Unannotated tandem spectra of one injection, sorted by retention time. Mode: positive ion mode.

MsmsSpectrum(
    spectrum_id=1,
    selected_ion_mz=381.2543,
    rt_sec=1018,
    msms=[(107.085, 0.33), (109.101, 0.30), (119.085, 0.42), (121.100, 0.30), (133.100, 0.46), (147.115, 0.61), (161.131, 0.36), (175.147, 1.00), (197.132, 0.41), (211.147, 0.55), (253.194, 0.59), (271.204, 0.48), (289.215, 0.36), (299.200, 0.78)]
)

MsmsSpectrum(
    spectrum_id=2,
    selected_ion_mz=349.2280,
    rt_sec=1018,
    msms=[(81.069, 0.29), (105.068, 0.32), (107.084, 0.30), (119.084, 0.53), (121.098, 0.37), (131.085, 0.28), (133.100, 0.50), (145.101, 0.26), (147.116, 0.70), (161.130, 0.35), (175.147, 1.00), (197.131, 0.32), (253.192, 0.43), (299.197, 0.24)]
)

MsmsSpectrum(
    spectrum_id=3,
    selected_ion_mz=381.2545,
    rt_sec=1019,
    msms=[(107.086, 0.37), (119.085, 0.42), (121.100, 0.33), (133.101, 0.52), (147.116, 0.71), (161.132, 0.35), (173.132, 0.35), (175.147, 1.00), (197.131, 0.42), (211.147, 0.60), (253.194, 0.64), (271.204, 0.51), (289.216, 0.32), (299.200, 0.78)]
)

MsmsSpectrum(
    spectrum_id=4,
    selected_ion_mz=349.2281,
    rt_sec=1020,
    msms=[(81.069, 0.17), (93.070, 0.17), (95.086, 0.16), (105.071, 0.25), (107.085, 0.20), (119.085, 0.45), (121.103, 0.25), (133.102, 0.42), (135.117, 0.17), (147.116, 0.34), (161.133, 0.19), (175.148, 1.00), (211.147, 0.17), (253.196, 0.16)]
)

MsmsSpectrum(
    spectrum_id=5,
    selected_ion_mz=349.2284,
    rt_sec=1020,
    msms=[(81.069, 0.21), (93.069, 0.19), (105.070, 0.30), (107.085, 0.25), (119.085, 0.47), (121.101, 0.26), (133.100, 0.48), (147.117, 0.43), (161.131, 0.26), (175.147, 1.00), (197.132, 0.18), (211.149, 0.19), (253.195, 0.18), (299.198, 0.20)]
)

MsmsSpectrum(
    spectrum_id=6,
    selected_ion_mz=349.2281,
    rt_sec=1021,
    msms=[(93.069, 0.23), (105.069, 0.25), (107.085, 0.30), (119.086, 0.45), (121.101, 0.21), (133.100, 0.50), (145.100, 0.20), (147.115, 0.39), (161.132, 0.25), (175.147, 1.00), (197.132, 0.23), (211.148, 0.19), (253.194, 0.18), (299.200, 0.19)]
)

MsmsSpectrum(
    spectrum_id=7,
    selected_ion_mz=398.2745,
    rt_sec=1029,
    msms=[(133.101, 0.25), (147.115, 0.49), (175.148, 0.61), (197.132, 0.26), (211.148, 0.40), (229.158, 0.29), (253.194, 0.50), (271.205, 0.61), (281.190, 0.25), (289.211, 0.26), (299.200, 1.00), (317.211, 0.50), (331.228, 0.56), (349.236, 0.86)]
)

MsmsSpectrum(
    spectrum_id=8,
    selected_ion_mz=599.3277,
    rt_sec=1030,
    msms=[(83.084, 0.24), (407.727, 0.11), (408.222, 0.46), (408.729, 0.21), (409.225, 1.00), (409.724, 0.41), (410.221, 0.55), (410.723, 0.20), (411.219, 0.18), (417.233, 0.12), (418.226, 0.31), (418.733, 0.17), (419.222, 0.15), (419.292, 0.16)]
)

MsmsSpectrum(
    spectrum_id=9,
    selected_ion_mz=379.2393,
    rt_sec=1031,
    msms=[(119.085, 0.37), (121.101, 0.31), (133.100, 0.48), (147.116, 0.64), (161.132, 0.30), (173.132, 0.28), (175.148, 1.00), (197.132, 0.41), (211.147, 0.58), (253.194, 0.64), (271.205, 0.48), (289.216, 0.32), (299.200, 0.80), (317.210, 0.31)]
)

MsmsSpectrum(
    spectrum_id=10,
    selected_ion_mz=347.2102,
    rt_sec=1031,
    msms=[(81.070, 0.19), (95.085, 0.22), (105.070, 0.27), (107.086, 0.24), (119.085, 0.41), (121.100, 0.25), (133.100, 0.39), (135.118, 0.18), (145.100, 0.19), (147.116, 0.46), (161.130, 0.32), (175.147, 1.00), (253.194, 0.20), (299.196, 0.27)]
)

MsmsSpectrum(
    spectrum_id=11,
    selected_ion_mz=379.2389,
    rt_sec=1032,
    msms=[(119.085, 0.38), (121.101, 0.31), (133.101, 0.51), (147.116, 0.63), (161.132, 0.30), (173.131, 0.29), (175.148, 1.00), (197.132, 0.40), (211.148, 0.59), (253.194, 0.62), (271.205, 0.50), (289.216, 0.32), (299.200, 0.88), (317.209, 0.31)]
)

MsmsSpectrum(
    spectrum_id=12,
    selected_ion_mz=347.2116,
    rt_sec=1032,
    msms=[(81.068, 0.18), (93.071, 0.20), (95.085, 0.25), (105.070, 0.24), (107.085, 0.25), (109.103, 0.19), (119.085, 0.35), (121.102, 0.20), (131.087, 0.18), (133.100, 0.49), (145.100, 0.19), (147.117, 0.31), (161.133, 0.19), (175.148, 1.00)]
)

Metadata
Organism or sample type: Eremophila abietina
Instrument: micrOTOF-Q II
Study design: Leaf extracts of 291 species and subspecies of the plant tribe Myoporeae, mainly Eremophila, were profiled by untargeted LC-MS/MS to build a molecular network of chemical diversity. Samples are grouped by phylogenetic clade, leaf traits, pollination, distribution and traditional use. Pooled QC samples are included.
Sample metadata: phylogenetic clade: h11; setting: eremean; material: leaf extract
Project: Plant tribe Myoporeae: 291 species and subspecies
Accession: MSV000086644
